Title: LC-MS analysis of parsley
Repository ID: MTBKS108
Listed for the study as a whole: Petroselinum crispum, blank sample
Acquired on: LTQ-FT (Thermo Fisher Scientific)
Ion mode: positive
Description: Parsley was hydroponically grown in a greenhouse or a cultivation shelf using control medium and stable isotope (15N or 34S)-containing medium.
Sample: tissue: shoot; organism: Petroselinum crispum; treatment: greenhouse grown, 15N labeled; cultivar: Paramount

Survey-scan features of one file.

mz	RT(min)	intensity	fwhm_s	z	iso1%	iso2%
613.8947	56.93	5.6e4	14	-	-	-
480.4438	56.93	5.4e4	16	-	-	-
581.1277	56.93	4.0e4	36	1	30	-
395.0808	56.93	3.6e4	25	-	-	-
415.1116	56.93	3.5e4	15	-	-	-
409.2708	56.93	2.8e4	27	-	-	-
597.1018	56.96	6.9e4	46	-	-	-
607.1305	56.96	5.8e4	27	1	38	-
560.1349	56.96	5.1e4	31	-	-	-
690.6499	56.96	4.8e4	19	-	-	-
409.2822	56.96	3.3e4	29	-	-	-
381.0506	56.96	2.3e4	22	-	-	-
581.6029	56.99	6.8e4	27	-	-	-
736.6985	56.99	5.0e4	27	-	-	-
552.5281	56.99	4.4e4	24	-	-	-
850.0319	56.99	3.8e4	27	-	-	-
442.0219	56.99	3.1e4	43	-	-	-
789.3090	56.99	2.8e4	30	-	-	-
578.1187	56.99	2.7e4	25	-	-	-
1144.2419	56.99	2.7e4	28	1	70	-
590.1879	56.99	2.6e4	27	-	-	-
1134.2468	57.02	8.1e4	33	1	52	13
526.2203	57.02	5.8e4	11	-	-	-
690.6585	57.02	3.9e4	8	-	-	-
1139.2680	57.02	3.0e4	28	-	-	-
356.4753	57.02	2.4e4	11	-	-	-
415.1132	57.02	2.4e4	11	-	-	-
581.5959	57.05	6.5e4	24	-	-	-
552.5185	57.05	4.5e4	24	-	-	-
690.6426	57.05	4.4e4	16	-	-	-
736.6868	57.05	4.3e4	24	-	-	-
486.3280	57.05	2.6e4	18	-	-	-
576.1866	57.05	2.6e4	37	-	-	-
865.1759	57.05	2.6e4	18	2	105	-
183.0863	57.09	3.4e4	28	-	-	-
1144.7496	57.09	2.6e4	10	2	71	-
586.1054	57.12	3.8e4	16	2	48	-
578.1192	57.12	3.6e4	10	2	69	-
581.5839	57.16	3.0e4	29	-	-	-
526.1980	57.16	2.8e4	21	-	-	-
635.2656	57.16	2.8e4	14	1	48	-
721.1987	57.19	6.1e4	18	1	38	-
453.1395	57.22	3.4e4	35	-	-	-
183.0859	57.22	2.9e4	56	-	-	-
1048.3096	57.29	3.1e4	23	1	59	20
634.2137	57.36	5.1e4	40	-	-	-
309.0969	57.36	5.0e4	19	1	15	-
530.3537	57.43	3.5e4	19	1	26	-
801.2242	57.43	2.6e4	15	1	36	-
1191.2838	57.50	7.1e4	17	1	61	26
803.2179	57.61	6.4e4	20	1	48	11
651.1552	57.65	1.0e5	846	1	31	-
574.3799	57.72	4.4e4	18	1	32	-
733.1975	57.76	3.6e4	18	1	33	8
183.0863	57.76	2.7e4	43	-	-	-
857.2495	57.80	4.9e4	20	1	49	13
835.2657	57.94	5.7e4	15	1	46	15
605.2538	58.01	6.9e4	17	1	36	6
618.4057	58.01	5.7e4	15	1	26	-
819.2704	58.19	3.8e4	17	1	48	-
662.4322	58.26	3.5e4	17	1	31	-
650.4321	58.26	3.1e4	17	1	32	-
493.2383	58.36	1.1e5	15	1	26	4
470.2317	58.36	6.8e4	13	2	53	-
309.0968	58.40	1.2e5	19	1	17	-
473.1442	58.40	4.6e4	17	1	25	-
962.3080	58.40	2.9e4	15	1	53	19
694.4587	58.43	3.1e4	17	1	30	-
420.2228	58.47	4.4e4	19	1	20	-
801.2241	58.47	2.4e4	15	1	48	10
667.2908	58.54	4.8e4	15	1	32	8
738.4852	58.57	2.8e4	17	1	34	-
183.0862	58.57	2.7e4	44	-	-	-
831.2342	58.64	2.5e4	15	1	49	-
859.2655	58.68	4.5e4	17	1	42	13
400.2722	58.75	3.2e4	17	2	31	-
782.5110	58.75	3.0e4	17	1	30	8
183.0860	58.79	2.5e4	70	-	-	-
422.2854	58.86	3.1e4	20	2	42	-
444.2984	59.01	4.0e4	17	2	38	-
617.1863	59.08	6.8e4	22	1	31	5
453.1390	59.08	4.6e4	22	1	23	-
471.1496	59.08	3.4e4	20	1	24	-
781.1975	59.12	4.7e4	15	1	38	10
801.2232	59.15	1.1e5	15	1	42	11
466.3116	59.15	3.7e4	18	2	56	-
952.3603	59.15	3.1e4	15	1	57	17
488.3247	59.27	2.8e4	20	2	52	-
396.2227	59.30	2.6e4	15	1	19	-
859.2651	59.34	2.5e4	18	1	45	-
765.2234	59.45	2.5e4	20	1	39	-
413.1078	59.63	2.9e4	26	-	-	-
983.3184	59.67	8.7e4	16	1	44	14
1118.2867	59.67	2.5e4	87	-	-	-
1134.3083	59.71	4.2e4	92	1	58	22
395.0972	59.74	8.5e4	26	1	19	-
1117.2830	59.78	3.9e4	90	-	-	-
436.1239	59.78	3.0e4	24	1	28	-
183.0861	59.85	2.6e4	112	-	-	-
703.1869	60.26	3.7e4	65	1	35	10
1048.3080	60.30	2.9e4	82	1	53	-
649.2796	60.45	9.6e4	16	1	34	7
953.2350	60.71	2.8e4	44	1	52	-
867.2334	60.95	3.1e4	35	-	-	-
653.1499	60.99	3.5e4	19	1	31	-
183.0858	61.06	2.5e4	331	-	-	-
828.4219	61.74	3.2e4	14	1	43	11
1125.3333	62.33	2.6e4	121	-	-	-
244.1907	62.57	4.4e4	19	1	13	-
1037.5015	63.27	4.9e4	25	1	54	18
317.2815	63.48	2.7e4	12	1	21	-
1007.4903	64.15	3.8e4	32	1	55	13
705.1815	64.22	3.7e4	20	1	44	8
887.4354	65.10	2.6e4	16	1	46	12
705.1813	65.22	2.4e4	34	1	43	-
666.3692	65.40	1.1e5	16	1	36	6
537.2645	65.40	5.5e4	27	1	27	5
649.3428	65.40	5.3e4	16	1	32	7
1005.4744	65.47	3.8e4	29	1	55	13
183.0863	65.51	2.6e4	379	-	-	-
929.4449	65.97	2.9e4	14	1	41	12
319.2971	66.30	8.4e4	14	1	21	-
1019.4909	66.38	3.9e4	27	1	53	16
822.4480	67.05	3.4e4	50	-	-	-
769.3999	67.05	2.5e4	48	-	-	-
957.4413	67.13	2.4e4	16	1	52	13
843.4454	67.67	2.5e4	16	1	51	14
666.3910	67.99	2.5e4	21	1	26	-
490.2860	68.06	7.8e4	19	1	15	6
622.3647	68.06	4.0e4	19	1	23	8
578.3385	68.06	3.2e4	19	1	18	-
446.2598	68.10	7.6e4	19	1	12	7
534.3122	68.10	3.3e4	21	1	24	-
402.2336	68.33	3.6e4	19	-	-	-
1011.5070	68.58	2.6e4	23	2	87	-
957.4903	69.25	3.9e4	16	1	51	12
597.3268	69.84	2.6e4	51	1	35	-
183.0862	69.84	2.4e4	112	-	-	-
632.3639	69.88	4.2e4	53	1	34	-
228.1957	70.15	6.4e4	11	-	-	-
1104.0320	70.15	3.1e4	23	2	93	-
228.1958	70.36	9.6e4	24	1	12	-
957.4901	70.48	3.7e4	15	1	46	11
587.2427	71.15	4.7e4	19	1	40	4
217.0494	71.50	9.2e4	8	-	-	-
433.0915	71.80	2.6e4	16	1	22	-
581.5961	71.90	2.7e4	12	-	-	-
526.2109	71.90	2.5e4	12	-	-	-
650.0170	71.90	2.5e4	26	-	-	-
659.3633	71.93	6.6e4	18	1	33	7
353.2684	71.93	3.8e4	18	1	20	-
715.3297	71.93	2.6e4	16	1	31	-
515.3210	71.93	2.5e4	18	1	25	-
581.6142	71.93	2.4e4	10	-	-	-
497.3105	71.97	3.9e4	18	1	27	-
432.2381	72.71	3.1e4	27	1	29	-
249.2060	72.71	2.8e4	19	1	15	-
418.2224	72.74	2.6e4	34	1	34	-
425.1360	72.78	6.1e4	36	1	24	6
209.0808	72.85	3.0e4	18	1	14	-
266.2326	73.05	5.7e4	42	-	-	-
615.4042	73.05	4.0e4	22	1	47	9
249.2060	73.08	4.5e4	32	1	12	-
487.2900	73.15	1.0e5	20	1	24	-
325.2371	73.15	1.0e5	18	1	17	-
990.5997	73.15	3.8e4	14	1	52	22
491.3002	73.18	2.8e4	16	1	35	19
995.5548	73.18	2.5e4	12	1	53	-
525.2459	73.25	4.4e4	20	1	27	-
581.5787	73.25	4.4e4	25	-	-	-
509.2719	73.25	4.3e4	21	1	30	-
649.9941	73.31	3.8e4	16	-	-	-
613.8846	73.31	3.4e4	16	-	-	-
694.4005	73.31	3.0e4	18	1	35	-
650.0064	73.31	2.9e4	18	-	-	-
253.0793	73.31	2.6e4	8	-	-	-
480.4354	73.31	2.4e4	16	-	-	-
526.2153	73.34	3.5e4	23	-	-	-
526.1900	73.38	3.7e4	18	-	-	-
690.6166	73.38	3.0e4	17	-	-	-
552.4986	73.38	2.4e4	18	-	-	-
581.5885	73.44	5.5e4	11	-	-	-
526.2004	73.44	5.3e4	15	-	-	-
650.0081	73.44	4.6e4	15	-	-	-
690.6326	73.44	4.0e4	23	-	-	-
480.4445	73.44	3.7e4	33	-	-	-
552.5101	73.44	3.4e4	17	-	-	-
776.7177	73.44	2.7e4	15	-	-	-
409.2694	73.44	2.3e4	25	-	-	-
581.5994	73.47	4.6e4	17	-	-	-
650.0215	73.47	4.1e4	17	-	-	-
526.2080	73.47	4.0e4	13	-	-	-
613.9092	73.47	3.3e4	17	-	-	-
812.4843	73.47	3.1e4	19	1	48	-
480.4505	73.47	2.9e4	11	-	-	-
552.5203	73.47	2.6e4	13	-	-	-
1105.0096	73.47	2.6e4	10	-	-	-
442.0113	73.50	2.4e4	25	-	-	-
613.9204	73.50	2.3e4	29	-	-	-
526.1770	73.57	4.3e4	8	-	-	-
649.9799	73.57	3.9e4	11	-	-	-
613.8718	73.57	3.4e4	11	-	-	-
480.4247	73.57	3.1e4	11	-	-	-
183.0862	73.57	2.8e4	104	-	-	-
477.2740	73.60	4.7e4	18	1	24	-
526.1921	73.60	3.5e4	6	-	-	-
649.9961	73.60	3.1e4	10	-	-	-
261.1745	73.66	3.5e4	20	1	20	-
513.2528	73.66	3.3e4	22	-	-	-
768.4588	73.73	7.4e4	19	1	36	9
277.1797	74.04	2.7e4	21	1	20	-
513.2529	74.11	2.4e4	25	-	-	-
521.3418	74.25	3.9e4	19	1	37	-
183.0863	74.53	2.4e4	85	1	8	-
601.3435	74.60	2.9e4	19	1	23	-
557.3170	74.92	2.8e4	24	1	23	-
519.3211	75.24	6.9e4	22	1	23	-
513.2909	75.31	3.8e4	20	1	23	-
318.1052	75.31	3.1e4	10	-	-	-
581.5667	75.38	2.4e4	16	-	-	-
526.1802	75.38	2.3e4	18	-	-	-
334.1284	75.45	3.7e4	22	1	20	-
581.5705	75.45	3.6e4	10	-	-	-
526.1846	75.45	3.6e4	12	-	-	-
613.8806	75.45	2.8e4	12	-	-	-
690.6128	75.45	2.4e4	14	-	-	-
287.0829	75.51	5.0e4	12	-	-	-
603.1862	75.51	3.0e4	18	1	34	-
622.6338	75.55	3.4e4	19	2	82	-
480.4446	75.55	3.0e4	23	-	-	-
526.2008	75.58	4.4e4	23	-	-	-
304.1178	75.58	2.5e4	23	-	-	-
526.1922	75.62	5.7e4	20	-	-	-
649.9917	75.62	3.9e4	22	-	-	-
552.5009	75.62	3.3e4	21	-	-	-
505.2998	75.62	2.9e4	19	-	-	-
878.2336	75.62	2.9e4	19	2	101	-
592.1489	75.65	7.5e4	25	2	63	-
581.5794	75.65	6.2e4	19	-	-	-
650.0050	75.65	5.1e4	21	-	-	-
613.8889	75.65	4.3e4	15	-	-	-
469.2646	75.65	4.3e4	21	-	-	-
509.2571	75.65	4.2e4	13	-	-	-
525.2312	75.65	4.2e4	17	-	-	-
480.4378	75.65	3.9e4	27	-	-	-
690.6232	75.65	3.9e4	21	-	-	-
681.3245	75.65	3.6e4	50	-	-	-
1381.2064	75.65	3.4e4	21	-	-	-
1104.9861	75.65	2.8e4	21	-	-	-
850.0022	75.65	2.7e4	25	-	-	-
288.0871	75.65	2.4e4	18	-	-	-
526.2128	75.68	2.8e4	31	-	-	-
203.0339	75.68	2.5e4	16	-	-	-
477.6062	75.71	8.9e4	25	2	45	-
581.5906	75.71	5.1e4	33	-	-	-
526.2046	75.71	4.9e4	17	-	-	-
650.0131	75.71	4.7e4	15	-	-	-
613.9009	75.71	4.1e4	11	-	-	-
690.6357	75.71	3.6e4	25	-	-	-
736.6765	75.71	3.5e4	25	-	-	-
552.5138	75.71	3.4e4	20	-	-	-
480.4489	75.71	3.3e4	21	-	-	-
442.0132	75.71	2.6e4	19	-	-	-
355.0775	75.71	2.4e4	24	-	-	-
736.1944	75.74	4.2e4	25	2	50	-
517.1857	75.74	3.9e4	19	-	-	-
328.1178	75.74	3.9e4	25	1	20	-
442.0075	75.74	2.4e4	19	-	-	-
183.0862	75.77	2.4e4	42	-	-	-
221.1667	75.80	8.0e4	25	1	18	-
552.5102	75.80	3.1e4	21	-	-	-
660.3953	75.83	1.2e5	46	1	35	11
665.3509	75.83	4.6e4	44	1	39	-
526.2191	75.83	3.6e4	13	-	-	-
581.6033	75.83	3.5e4	29	-	-	-
650.0268	75.83	3.1e4	13	-	-	-
613.9148	75.83	2.9e4	24	-	-	-
751.2361	75.83	2.6e4	17	1	38	-
690.6546	75.83	2.4e4	21	-	-	-
625.3581	75.86	3.1e4	58	-	-	-
613.9018	75.86	2.5e4	14	-	-	-
607.3476	75.92	7.0e4	58	1	38	-
581.6111	75.92	2.7e4	19	-	-	-
650.0359	75.92	2.6e4	11	-	-	-
461.2785	76.02	6.2e4	8	-	-	-
425.2384	76.12	4.0e4	20	1	17	-
679.3896	76.22	5.6e4	16	1	38	7
222.1697	76.22	2.6e4	10	-	-	-
696.4161	76.25	9.2e4	19	1	36	8
581.5732	76.35	2.8e4	16	-	-	-
649.9911	76.35	2.6e4	12	-	-	-
526.1831	76.44	2.6e4	17	-	-	-
220.1695	76.51	2.7e4	21	1	18	13
526.1978	76.51	2.5e4	14	-	-	-
650.0042	76.51	2.5e4	31	-	-	-
581.6020	76.54	2.6e4	25	-	-	-
253.0859	76.60	3.3e4	89	-	-	-
526.2045	76.60	2.3e4	13	-	-	-
526.2131	76.63	2.5e4	25	-	-	-
222.1701	76.70	4.9e4	8	-	-	-
187.1819	76.96	2.7e4	16	-	-	-
489.2845	77.18	5.4e4	27	1	29	-
524.3218	77.18	2.6e4	30	1	32	-
372.2230	77.22	5.1e4	23	1	15	6
355.1966	77.26	2.6e4	9	1	15	-
1114.2856	77.34	1.0e5	19	2	132	-
1114.0358	77.34	5.0e4	21	-	-	-
183.0863	77.34	2.5e4	99	-	-	-
599.4094	77.38	1.2e5	18	1	41	9
1113.7880	77.38	2.4e4	21	-	-	-
209.1171	77.68	3.4e4	6	-	-	-
275.1901	77.74	1.0e5	22	1	18	-
506.3320	77.77	8.2e4	16	1	25	-
471.2948	77.87	3.4e4	19	1	32	-
581.6144	77.87	2.8e4	15	-	-	-
194.0928	77.91	5.3e4	15	-	-	-
526.2241	77.91	2.7e4	36	-	-	-
613.9252	77.91	2.5e4	38	-	-	-
194.0932	77.94	1.2e5	28	-	-	-
210.1202	77.94	5.8e4	10	1	8	-
581.6208	77.94	3.2e4	21	-	-	-
210.1206	77.97	7.1e4	12	1	7	-
650.0417	77.97	2.7e4	26	-	-	-
581.6298	78.06	3.3e4	9	-	-	-
650.0525	78.06	3.0e4	11	-	-	-
613.9349	78.06	2.6e4	17	-	-	-
526.2309	78.09	3.2e4	22	-	-	-
650.0362	78.16	2.9e4	23	-	-	-
480.4705	78.16	2.5e4	11	-	-	-
479.2804	78.18	3.0e4	21	1	34	-
957.5705	78.21	2.3e4	11	1	48	-
581.6021	78.24	2.8e4	12	-	-	-
526.2157	78.24	2.8e4	17	-	-	-
650.0215	78.24	2.6e4	19	-	-	-
381.2036	78.68	7.4e4	23	1	21	-
739.4183	78.68	6.8e4	19	1	45	14
734.4625	78.68	3.4e4	17	1	52	16
209.1173	78.68	3.0e4	42	-	-	-
357.2060	78.72	3.6e4	29	1	27	26
397.1775	78.72	3.2e4	21	1	22	-
287.0918	78.72	2.5e4	15	-	-	-
183.0863	78.96	2.3e4	17	-	-	-
374.3627	79.06	2.3e4	17	-	-	-
637.3795	79.32	6.1e4	19	1	32	6
475.3266	79.32	2.5e4	19	1	30	-
493.3370	79.35	3.1e4	19	1	26	-
331.2843	79.35	2.7e4	19	1	23	-
1133.6735	79.42	2.6e4	17	1	57	21
957.5727	79.53	2.3e4	15	1	47	15
183.0863	79.78	2.3e4	41	1	7	-
236.1856	80.24	4.7e4	11	1	10	-
469.3571	80.35	8.5e4	20	1	30	6
236.1842	80.42	2.5e4	8	-	-	-
520.2788	80.69	2.4e4	21	1	19	12
183.0863	80.72	2.3e4	77	-	-	-
483.3212	80.90	2.6e4	23	1	26	-
515.3214	80.94	4.3e4	21	1	33	-
497.3107	80.97	1.2e5	19	1	25	3
353.2685	80.97	8.0e4	19	1	22	-
327.2318	81.05	4.8e4	19	1	24	-
432.2263	81.08	3.9e4	21	1	15	-
201.1977	81.15	2.4e4	17	1	13	-
672.4163	81.22	3.8e4	21	1	36	8
201.1980	81.22	2.6e4	17	1	12	-
1041.6679	81.87	5.0e4	14	1	51	17
520.3401	81.87	4.6e4	25	1	41	8
204.1019	82.07	4.7e4	13	-	-	-
193.0857	82.14	3.4e4	19	-	-	-
517.1855	82.25	1.2e5	18	1	29	-
204.1017	82.25	5.3e4	18	1	13	-
327.2713	82.25	3.0e4	41	-	-	-
785.4268	82.28	1.0e5	38	1	45	12
728.2698	82.28	3.5e4	22	1	48	13
376.2876	82.32	2.6e4	47	-	-	-
247.1823	82.44	3.7e4	20	1	17	-
183.0863	82.55	2.3e4	54	-	-	-
455.2406	82.90	7.1e4	29	1	28	-
271.0965	82.90	5.3e4	24	1	17	-
471.2145	82.94	6.1e4	28	1	29	-
882.5372	82.97	4.2e4	20	1	55	18
288.1231	82.97	2.4e4	24	-	-	-
660.3538	83.00	2.4e4	16	1	40	-
223.0965	83.03	3.4e4	14	-	-	-
443.1834	83.10	2.9e4	17	-	-	-
526.1905	83.10	2.9e4	6	-	-	-
649.9947	83.10	2.6e4	14	-	-	-
183.0864	83.10	2.4e4	50	-	-	-
745.4686	83.13	1.2e5	15	1	56	11
581.5844	83.13	2.7e4	14	-	-	-
404.2798	83.13	2.5e4	27	1	37	-
526.1966	83.13	2.5e4	18	-	-	-
411.1934	83.17	8.8e4	23	1	21	7
762.4946	83.17	7.6e4	17	1	54	15
387.2168	83.17	6.8e4	23	1	7	-
422.2540	83.17	4.0e4	21	1	29	-
581.5964	83.17	3.4e4	29	-	-	-
526.2055	83.17	3.0e4	24	-	-	-
736.6845	83.17	2.5e4	21	-	-	-
690.6431	83.17	2.3e4	29	-	-	-
393.2038	83.20	3.1e4	19	1	12	27
